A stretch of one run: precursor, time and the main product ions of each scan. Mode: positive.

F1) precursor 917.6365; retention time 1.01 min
885.552	59
831.571	58
830.573	149
640.285	157
639.280	285
608.260	59
607.255	100
606.244	48
581.265	48
580.261	76
579.259	228
565.245	66
554.279	63
553.275	189
552.273	759
551.266	999
503.243	50
479.243	43

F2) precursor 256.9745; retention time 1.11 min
237.225	67
236.931	64
198.955	112
196.957	279
180.947	191
179.944	115
178.945	999
177.024	67
176.951	200
167.961	71
163.137	66
162.976	108
159.141	74
137.129	127
134.955	454
103.075	74
101.953	80
84.935	67

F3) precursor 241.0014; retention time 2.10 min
233.960	69
223.134	59
220.968	60
203.967	81
194.979	56
181.983	116
180.985	166
180.123	93
169.984	54
164.971	97
163.106	56
162.973	999
159.947	56
152.968	60
149.021	68
146.118	85
144.982	79
116.994	60

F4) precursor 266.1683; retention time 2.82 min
248.142	999
246.178	237
238.159	252
236.145	267
224.109	181
220.110	289
210.087	240
195.102	295
194.096	184
191.100	178
189.078	188
185.114	184
182.095	169
182.050	449
181.087	237
144.078	270
127.018	172
105.071	178

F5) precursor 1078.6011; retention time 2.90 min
1047.819	110
886.714	121
712.324	131
710.324	144
658.244	108
585.265	99
513.182	102
485.146	102
431.205	106
382.194	104
370.218	102
369.211	999
349.189	123
295.174	106
293.138	102
272.153	182
229.046	119
155.080	114

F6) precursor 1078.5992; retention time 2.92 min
780.400	64
779.396	89
729.166	65
718.378	75
717.390	102
711.316	83
710.325	79
683.328	72
682.333	100
459.200	67
451.235	67
370.213	274
369.212	999
350.205	72
349.183	183
295.171	141
272.158	236
121.984	76

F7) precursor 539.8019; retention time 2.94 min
538.265	135
537.226	153
507.167	127
463.207	140
423.182	135
419.244	151
418.243	131
382.077	129
369.213	999
363.150	209
362.150	313
334.151	600
323.201	169
318.125	144
317.127	238
272.160	164
255.114	164
149.094	138

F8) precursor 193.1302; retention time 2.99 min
191.144	794
179.107	630
173.076	917
171.045	643
166.993	602
154.044	698
154.021	657
151.084	862
147.058	616
144.128	616
135.120	753
134.977	588
129.065	657
126.033	602
121.100	999
109.067	767
107.085	630
93.105	602

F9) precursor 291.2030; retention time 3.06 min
289.182	301
289.139	367
273.210	250
273.172	285
238.152	219
233.188	230
218.129	230
215.135	308
188.081	250
177.081	230
175.070	246
167.104	215
166.081	223
160.131	543
159.933	230
156.068	230
109.084	223
105.068	999

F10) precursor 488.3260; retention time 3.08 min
486.287	592
485.212	437
473.199	429
470.291	459
470.184	437
468.169	422
456.673	459
451.160	622
450.722	437
450.169	718
443.849	444
423.661	459
413.266	999
298.116	444
259.138	488
160.041	422
111.084	414
111.042	429

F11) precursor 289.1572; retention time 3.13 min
287.127	413
260.145	413
256.177	759
251.732	999
231.135	684
230.121	639
229.116	413
213.088	428
211.134	586
209.089	466
195.143	398
182.040	466
179.102	398
176.982	428
173.133	646
165.071	669
156.063	443
152.052	398

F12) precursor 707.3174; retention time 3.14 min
670.251	735
664.281	847
663.283	861
661.267	819
634.231	819
616.557	722
555.282	694
468.141	902
436.205	680
368.178	832
341.131	735
327.151	999
303.105	708
285.088	680
272.173	680
239.185	708
213.117	749
162.054	819

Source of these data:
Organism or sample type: Cyanobacteria
Mass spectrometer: maXis
Study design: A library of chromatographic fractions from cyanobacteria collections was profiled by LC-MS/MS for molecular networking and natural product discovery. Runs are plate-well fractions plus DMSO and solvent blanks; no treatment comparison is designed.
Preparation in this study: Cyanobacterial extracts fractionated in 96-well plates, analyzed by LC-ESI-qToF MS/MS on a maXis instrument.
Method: LC-ESI-qToF MS/MS, maXis
Title: Cyanobacteria
